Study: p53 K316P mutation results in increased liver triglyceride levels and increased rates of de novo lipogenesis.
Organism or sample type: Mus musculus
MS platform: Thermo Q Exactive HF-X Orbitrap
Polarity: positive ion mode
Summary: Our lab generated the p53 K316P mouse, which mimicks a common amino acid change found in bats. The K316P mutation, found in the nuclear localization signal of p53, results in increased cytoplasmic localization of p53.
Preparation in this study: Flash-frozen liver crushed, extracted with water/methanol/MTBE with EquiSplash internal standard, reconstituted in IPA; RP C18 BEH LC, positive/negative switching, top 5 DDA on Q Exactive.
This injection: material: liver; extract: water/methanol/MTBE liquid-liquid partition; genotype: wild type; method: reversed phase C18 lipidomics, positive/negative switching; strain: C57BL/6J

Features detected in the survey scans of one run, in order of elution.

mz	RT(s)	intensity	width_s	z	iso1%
705.5014	755	1.8e6	12	-	-
365.1059	755	1.5e6	18	-	-
607.3916	755	1.3e6	15	-	-
827.7061	755	1.2e6	8	-	-
339.3456	755	1.1e6	22	-	-
284.3315	755	1.0e6	23	-	-
645.5453	755	1.0e6	7	-	-
487.2319	755	9.5e5	5	-	-
429.3197	755	8.8e5	5	-	-
917.6642	755	7.4e5	8	-	-
912.7661	756	7.8e6	12	1	60
738.6204	756	5.7e6	5	-	-
716.6543	756	3.7e6	8	1	54
365.2780	756	2.5e6	12	-	-
877.7276	756	2.4e6	20	-	-
884.7122	756	2.2e6	5	1	89
616.5028	756	1.6e6	18	-	-
867.6487	756	1.5e6	16	1	79
565.5202	756	1.4e6	11	-	-
524.4581	756	1.3e6	8	-	-
290.2690	756	1.1e6	19	-	-
654.5666	756	8.4e5	11	-	-
624.6298	758	2.1e7	5	1	42
851.6993	758	1.5e7	12	1	56
722.6305	758	1.3e7	7	1	53
690.6378	758	1.0e7	7	1	54
606.6192	758	9.5e6	7	1	47
684.6290	758	7.5e6	5	1	50
696.6141	758	7.2e6	7	1	46
727.5864	758	6.8e6	7	1	54
804.6842	758	5.3e6	7	1	55
644.6351	758	4.7e6	8	1	43
862.6934	758	4.4e6	22	1	63
701.5705	758	3.7e6	7	-	-
748.6444	758	2.6e6	11	1	58
619.5283	758	2.3e6	9	-	-
425.3633	758	2.0e6	8	-	-
589.4833	758	1.8e6	19	1	42
753.6012	758	1.6e6	8	-	-
865.6914	758	1.4e6	11	-	-
537.4886	758	1.4e6	15	-	-
393.3090	758	1.3e6	5	-	-
662.6457	758	1.1e6	8	-	-
746.6655	758	1.1e6	5	-	-
860.7358	758	9.7e5	11	-	-
643.5277	758	8.7e5	11	-	-
668.6558	759	1.2e7	10	1	46
895.7373	759	1.2e7	10	-	-
855.7450	759	6.6e6	21	1	46
921.7518	759	4.2e6	22	-	-
881.7608	759	4.1e6	19	1	57
890.7799	759	3.5e6	14	1	65
676.6598	759	2.6e6	11	1	57
911.7145	759	2.3e6	11	1	91
397.3319	759	2.2e6	8	-	-
675.5546	759	2.2e6	7	-	-
774.6615	759	2.2e6	15	-	-
706.6708	759	2.1e6	8	1	44
744.5540	759	1.8e6	41	-	-
536.5769	759	1.7e6	5	-	-
906.7707	759	1.4e6	22	-	-
789.6192	759	1.3e6	12	-	-
917.7992	759	1.3e6	11	-	-
531.2585	759	9.1e5	10	-	-
811.7105	759	8.7e5	10	-	-
869.7224	760	5.9e6	14	1	53
917.7234	760	5.4e6	23	1	55
886.7511	760	4.8e6	15	1	71
891.7061	760	4.7e6	7	1	65
652.6603	760	3.8e6	5	-	-
613.4831	760	2.9e6	12	1	44
1183.0698	760	2.1e6	8	1	88
970.6990	760	1.8e6	11	1	58
1280.2152	760	1.7e6	10	1	107
933.6933	760	1.3e6	16	1	70
770.5621	760	1.3e6	22	-	-
907.6806	760	1.1e6	20	-	-
814.6288	760	1.1e6	15	-	-
800.6780	760	1.0e6	11	-	-
619.3113	760	1.0e6	18	-	-
899.7885	760	7.5e5	10	-	-
904.8317	760	6.7e5	8	-	-
1294.2344	762	3.2e7	5	1	100
674.5844	762	1.6e7	7	1	45
588.6084	762	7.6e6	5	1	44
813.6870	762	7.1e6	14	-	-
1014.7550	762	6.7e6	7	1	78
642.6377	762	5.4e6	7	1	47
250.2530	762	5.3e6	5	-	-
723.7346	762	4.8e6	5	-	-
856.7106	762	2.4e6	8	-	-
836.5443	762	1.9e6	45	-	-
765.5277	762	1.8e6	23	-	-
766.5362	762	1.8e6	42	-	-
395.3524	762	1.7e6	5	-	-
326.3782	762	1.3e6	55	-	-
663.3372	762	9.0e5	11	-	-
607.5667	763	2.2e7	8	1	46
620.7070	763	1.5e7	7	1	48
647.5590	763	1.2e7	10	1	42
760.6455	763	1.1e7	8	1	60
765.6020	763	6.7e6	7	1	60
824.6775	763	1.7e6	5	-	-
688.6242	763	1.6e6	7	-	-
913.7118	763	1.1e6	18	-	-
1354.3530	763	1.1e6	5	-	-
653.5490	763	9.9e5	11	-	-
932.7869	763	9.8e5	11	-	-
940.7878	763	9.0e5	8	-	-
914.7246	765	3.1e7	11	1	65
872.7111	765	3.0e7	7	1	53
964.7407	765	1.2e7	12	1	61
919.6795	765	9.5e6	11	1	66
808.7032	765	8.8e6	5	1	62
922.7237	765	8.7e6	5	-	-
633.5823	765	7.4e6	10	1	41
673.5751	765	6.2e6	10	-	-
341.3053	765	5.8e6	11	1	23
646.6503	765	3.9e6	5	-	-
798.6628	765	3.2e6	5	1	59
826.7161	765	3.1e6	5	1	54
969.6952	765	3.0e6	12	-	-
668.6199	765	2.5e6	5	1	44
698.6672	765	2.1e6	7	1	63
642.6042	765	2.0e6	7	-	-
803.6158	765	1.5e6	7	-	-
631.5646	765	1.5e6	10	-	-
643.6064	765	1.4e6	5	-	-
468.4135	765	1.2e6	6	-	-
1420.9386	765	1.2e6	6	-	-
663.5331	765	1.0e6	5	-	-
626.5228	765	9.1e5	11	-	-
627.5354	766	1.5e7	49	1	41
936.7666	766	5.1e6	14	1	61
935.6542	766	3.9e6	8	1	58
369.3369	766	2.9e6	7	-	-
962.7822	766	2.1e6	19	1	88
725.6069	766	2.1e6	6	-	-
720.6504	766	1.9e6	7	-	-
1032.8007	766	1.7e6	6	-	-
496.4448	766	1.1e6	19	-	-
985.6708	766	1.1e6	10	1	79
521.4572	766	1.0e6	16	-	-
543.4420	766	9.6e5	7	-	-
608.6345	767	5.9e6	6	-	-
689.5707	767	5.9e6	10	1	48
967.7439	767	1.7e6	12	-	-
905.7582	767	1.5e6	38	-	-
907.7749	767	1.3e6	22	-	-
857.7549	767	1.1e6	12	-	-
1054.2990	769	6.3e6	6	1	89
843.6492	769	3.8e6	25	1	60
893.6641	769	3.0e6	11	1	48
885.6377	769	2.9e6	25	1	50
1466.9805	769	2.0e6	8	-	-
550.4918	769	1.3e6	31	-	-
741.6025	770	1.5e7	7	1	48
888.7089	770	9.8e6	11	1	60
898.7266	770	7.2e6	4	1	65
715.5878	770	6.1e6	11	1	61
995.7113	770	5.7e6	8	1	79
767.6151	770	4.8e6	8	1	56
1496.9688	770	4.5e6	8	-	-
1128.8517	770	3.8e6	8	1	68
694.6354	770	3.7e6	4	-	-
465.3948	770	2.8e6	11	-	-
1011.6857	770	2.8e6	8	1	67
695.5043	770	2.2e6	7	-	-
686.6188	770	1.7e6	18	-	-
895.6796	772	2.9e7	12	1	63
710.6297	772	1.9e7	14	1	45
638.6452	772	1.4e7	5	1	41
1040.7714	772	1.3e7	5	1	71
762.6613	772	1.2e7	11	1	55
873.6978	772	1.2e7	10	1	58
911.6543	772	8.9e6	8	1	66
411.3472	772	8.9e6	15	1	26
463.3787	772	7.9e6	5	-	-
439.3788	772	6.9e6	14	1	26
437.3630	772	6.7e6	8	-	-
593.4571	772	6.2e6	7	-	-
699.5926	772	6.1e6	10	1	48
1445.9477	772	5.0e6	22	1	82
720.6867	772	4.9e6	7	-	-
491.4103	772	4.1e6	8	-	-
1462.9769	772	2.2e6	8	1	87
690.6768	772	1.8e6	5	-	-
537.5362	772	1.5e6	45	-	-
1512.9945	772	1.5e6	7	-	-
945.6956	773	3.1e7	8	1	63
671.5043	773	3.0e7	5	1	52
577.4260	773	2.6e7	5	1	44
467.3161	773	2.3e7	7	1	37
659.5041	773	2.3e7	7	1	53
509.3635	773	2.1e7	5	1	34
591.4416	773	2.0e7	7	1	44
882.7326	773	1.9e7	5	1	67
763.6037	773	1.9e7	7	1	51
840.6879	773	1.9e7	7	1	75
739.5669	773	1.8e7	7	1	52
